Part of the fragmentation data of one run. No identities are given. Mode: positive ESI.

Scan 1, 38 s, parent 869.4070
453.167	46
454.171	68
455.168	100

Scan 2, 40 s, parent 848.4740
119.086	14
120.089	6
281.140	6
282.142	5
415.210	69
416.215	100
417.217	66
432.239	35
433.241	53
434.243	37

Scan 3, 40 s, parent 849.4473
119.086	13
120.089	7
281.139	5
282.142	4
415.210	46
416.214	91
417.216	87
418.218	45
432.237	25
433.239	54
434.241	56
435.246	27
437.191	4
849.443	100

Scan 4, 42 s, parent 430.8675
119.085	12
129.053	7
133.064	71
151.075	8
279.121	27
280.129	11
297.131	100
359.287	12
377.296	8
395.290	54
413.299	31
413.329	11
414.206	8
415.206	45

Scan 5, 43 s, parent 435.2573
119.085	20
120.089	19
121.092	6
135.079	8
136.084	7
284.144	5
417.218	4
418.218	100

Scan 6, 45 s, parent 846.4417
119.086	10
281.137	7
415.210	100
432.236	42
846.439	20

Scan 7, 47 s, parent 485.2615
71.062	31
319.259	2
390.347	3
404.358	3
414.346	5
432.348	5
432.369	2
449.375	3
450.366	6
467.355	2
467.374	4
468.346	2
468.376	3
485.267	100

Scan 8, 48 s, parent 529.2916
409.174	22
416.209	7
473.147	100

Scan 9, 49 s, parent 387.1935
175.014	27
231.077	4
275.065	9
313.119	8
314.121	23
331.129	81
370.184	34
387.192	100

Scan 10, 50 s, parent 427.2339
59.063	20
344.990	1
345.130	1
363.312	2
373.313	1
391.314	4
392.287	1
409.326	2
410.314	1
427.234	100

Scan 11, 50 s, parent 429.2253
59.064	2
83.051	3
119.086	29
133.060	2
133.100	25
149.095	3
257.059	1
313.118	24
368.995	2
369.184	35
383.319	2
411.185	2
429.230	100

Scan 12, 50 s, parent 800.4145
119.086	10
281.135	6
313.118	11
369.182	52
386.206	30
415.206	100
432.234	28
449.141	4
800.412	40

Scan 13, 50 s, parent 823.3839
409.172	24
437.192	100
453.165	6
455.168	6
823.372	62

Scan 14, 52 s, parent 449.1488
151.013	4
261.000	7
337.022	37
393.082	97
431.346	5
449.147	100

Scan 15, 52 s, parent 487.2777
59.063	13
73.079	2
88.113	3
89.115	2
101.111	1
119.084	3
239.088	1
373.236	1
434.381	1
469.319	1
469.369	3
469.384	1
485.736	5
487.281	100

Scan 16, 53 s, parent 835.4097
421.217	100
437.194	81
835.398	92

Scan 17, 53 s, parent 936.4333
119.085	7
281.139	7
393.095	5
415.210	100
432.241	27
449.145	49
505.214	9
522.235	33
936.441	68

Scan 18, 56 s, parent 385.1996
133.064	100
251.128	55
332.264	5

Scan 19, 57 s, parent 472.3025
59.062	19
74.100	16
88.113	100
133.071	19
277.211	31
303.155	32
388.923	18
391.365	41
401.339	30
412.208	19
419.363	24
437.333	46
437.355	19
455.357	22

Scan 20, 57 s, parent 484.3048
88.077	3
88.113	35
305.247	2
315.271	2
317.245	2
389.343	6
395.331	2
403.358	21
413.341	21
421.368	4
431.351	36
449.362	28
467.371	33
484.306	100

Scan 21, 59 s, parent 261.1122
69.035	7
83.046	6
98.977	40
99.979	15
111.043	7
141.039	8
158.998	20
159.031	16
160.041	5
200.978	6
213.237	6
226.141	6
243.171	7
261.108	100

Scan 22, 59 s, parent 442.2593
71.083	3
119.087	10
263.134	7
275.193	7
327.293	9
389.339	14
397.196	14
397.210	9
406.328	6
406.348	13
407.350	25
424.333	6
425.360	13
442.263	100

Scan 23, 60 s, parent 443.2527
59.063	26
119.086	3
147.114	3
389.337	3
398.221	1
407.360	2
443.256	100

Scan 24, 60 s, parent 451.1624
119.088	4
120.089	5
147.019	2
175.015	9
331.134	24
377.089	19
387.193	6
391.154	2
395.097	31
433.152	12
433.360	3
434.157	10
434.187	15
451.160	100

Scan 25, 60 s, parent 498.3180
100.111	17
102.127	32
344.933	11
372.975	40
417.374	6
425.120	23
438.193	17
445.354	24
463.319	20
463.342	8
481.176	43
481.355	20
481.390	18
498.319	100

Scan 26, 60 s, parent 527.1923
71.061	9
454.190	7
471.126	94
474.360	5
492.381	12
510.397	7
527.195	100

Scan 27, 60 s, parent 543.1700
104.107	16
105.108	5
125.001	4
129.102	4
184.073	95
185.076	17
414.059	5
469.108	9
470.122	23
473.143	5
487.103	34
525.316	36
526.178	32
543.171	100

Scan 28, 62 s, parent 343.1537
105.036	28
163.075	100
195.095	4
302.146	52
308.267	11
325.261	4

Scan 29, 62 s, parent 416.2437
119.085	24
120.090	14
227.050	4
287.068	10
343.129	68
399.191	100

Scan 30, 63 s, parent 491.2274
59.062	22
285.245	8
286.237	8
317.250	5
371.210	11
409.151	8
431.198	8
432.218	37
455.351	15
455.383	5
473.362	51
473.395	5
474.356	5
491.234	100

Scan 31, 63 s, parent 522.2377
105.071	6
260.990	5
337.020	10
393.085	42
449.148	100
505.222	49

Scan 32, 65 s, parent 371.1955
59.062	63
119.083	5
129.051	4
157.098	12
175.016	13
185.130	7
203.138	6
241.178	4
259.197	5
268.263	50
315.140	18
353.315	8
354.268	4
371.195	100

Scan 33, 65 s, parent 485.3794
71.062	23
88.115	12
134.107	15
316.270	15
328.203	13
390.341	20
396.329	30
404.362	35
414.342	52
422.367	13
432.358	80
450.372	61
467.379	12
468.372	100

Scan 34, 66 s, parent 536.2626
223.168	19
277.215	17
279.122	11
393.083	16
399.188	13
449.146	41
465.370	14
483.382	18
501.392	100
519.229	32
519.250	16
519.392	17
519.416	13
536.268	25

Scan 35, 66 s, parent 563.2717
59.061	9
149.082	1
285.168	9
301.137	1
303.197	1
503.236	7
503.257	1
503.306	7
527.322	6
546.287	1
563.272	100

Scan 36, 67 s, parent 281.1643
57.071	6
121.028	4
123.033	8
149.023	61
150.027	85
151.028	100
168.031	4
206.083	4
206.092	4
207.091	11
245.219	6
263.230	7
281.163	39

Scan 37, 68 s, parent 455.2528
59.063	29
335.143	2
391.363	1
401.335	4
420.319	2
455.253	100

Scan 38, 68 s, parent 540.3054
104.108	3
274.269	4
441.371	2
480.306	2
481.233	39
487.377	5
505.413	3
540.301	100

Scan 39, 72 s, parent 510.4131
225.156	9
317.240	14
329.244	13
333.262	10
343.260	18
375.357	8
421.347	10
429.376	18
439.355	43
457.365	92
457.413	8
475.372	87
493.385	100
510.419	17

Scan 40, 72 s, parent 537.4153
105.070	17
343.266	21
389.348	29
394.100	16
409.303	17
441.385	20
465.376	16
484.386	20
501.388	49
502.390	99
519.402	100
520.224	15
520.249	59
520.405	61

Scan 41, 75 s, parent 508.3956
223.167	11
249.190	6
251.198	4
359.255	6
375.330	9
377.265	16
403.276	4
403.368	4
427.356	4
437.340	20
455.352	21
473.362	100
491.369	86

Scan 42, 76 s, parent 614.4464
227.200	40
555.163	3
597.165	3
597.416	13
614.445	100

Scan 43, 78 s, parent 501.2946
59.063	22
458.233	3
499.714	3
501.297	100

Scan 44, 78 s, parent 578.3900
184.074	16
502.330	6
520.339	100
578.389	17

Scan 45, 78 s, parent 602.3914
184.073	11
526.329	5
544.339	100
602.394	17

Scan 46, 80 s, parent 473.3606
59.063	100
119.087	20
283.110	6
392.357	26
396.360	26
402.333	12
403.287	10
420.345	10
437.328	7
456.238	32
456.260	8
456.375	12
456.384	15
456.398	8

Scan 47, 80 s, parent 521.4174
86.097	4
104.107	17
105.110	5
125.000	7
184.073	100
185.075	35
503.330	53
519.685	5

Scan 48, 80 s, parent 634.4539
133.087	3
177.114	2
335.243	2
499.156	4
520.313	5
520.348	2
558.160	2
572.192	4
574.275	5
617.165	6
617.199	3
617.414	9
617.441	11
634.448	100

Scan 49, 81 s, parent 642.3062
282.046	3
343.194	12
477.179	2
479.186	5
523.197	4
523.225	2
526.262	10
544.340	2
560.281	4
566.353	3
582.281	29
625.159	2
625.276	2
642.302	100

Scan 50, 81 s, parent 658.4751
227.201	32
501.221	2
520.338	1
545.340	2
590.296	2
598.244	2
598.301	3
617.161	6
617.184	10
641.438	22
658.471	100

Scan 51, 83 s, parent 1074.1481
483.236	13
484.245	11
520.333	6
521.349	7
542.320	63
543.320	12
544.348	7
558.292	9
566.331	15
582.305	7
1061.641	47
1062.655	41
1063.666	20
1074.140	100

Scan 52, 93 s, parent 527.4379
59.063	22
104.109	2
162.947	2
184.075	2
240.094	2
455.183	3
468.282	7
478.331	2
492.361	2
497.779	2
502.320	2
510.393	3
525.773	2
527.443	100

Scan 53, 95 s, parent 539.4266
343.260	8
345.274	8
379.287	7
391.357	20
457.402	6
467.391	12
485.397	8
503.390	9
503.417	30
504.410	25
521.419	100
522.410	5
522.437	10
539.433	38

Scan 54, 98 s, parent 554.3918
184.073	15
478.328	8
496.339	100
554.393	13

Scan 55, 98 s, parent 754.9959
104.106	6
184.072	8
459.246	16
478.328	8
496.336	82
518.318	100
754.991	80

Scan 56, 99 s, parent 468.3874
89.059	8
133.087	12
177.112	6
283.175	63
451.364	21
468.385	100

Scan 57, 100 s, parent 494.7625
88.111	9
104.107	45
125.000	11
184.074	100
423.352	20
476.372	64
477.406	86

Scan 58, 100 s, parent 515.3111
104.107	9
162.947	3
240.101	2
313.274	3
316.951	1
419.182	2
431.183	4
475.216	2
476.775	2
478.263	3
478.328	12
485.776	6
513.683	1
515.311	100

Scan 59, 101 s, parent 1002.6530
478.326	1
496.337	6
518.321	3
754.995	1
991.671	16
992.676	3
999.463	1
1002.657	100

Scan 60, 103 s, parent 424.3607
89.061	10
133.086	13
177.112	5
239.149	77
407.256	5
407.336	37
424.358	100

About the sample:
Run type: standard
Method: QTOF positive mode
Material: pooled human plasma standard
Title: Metabolomics Workbench ST000722 - GNPS - Metabolomics of Diapause in Aedes albopictus
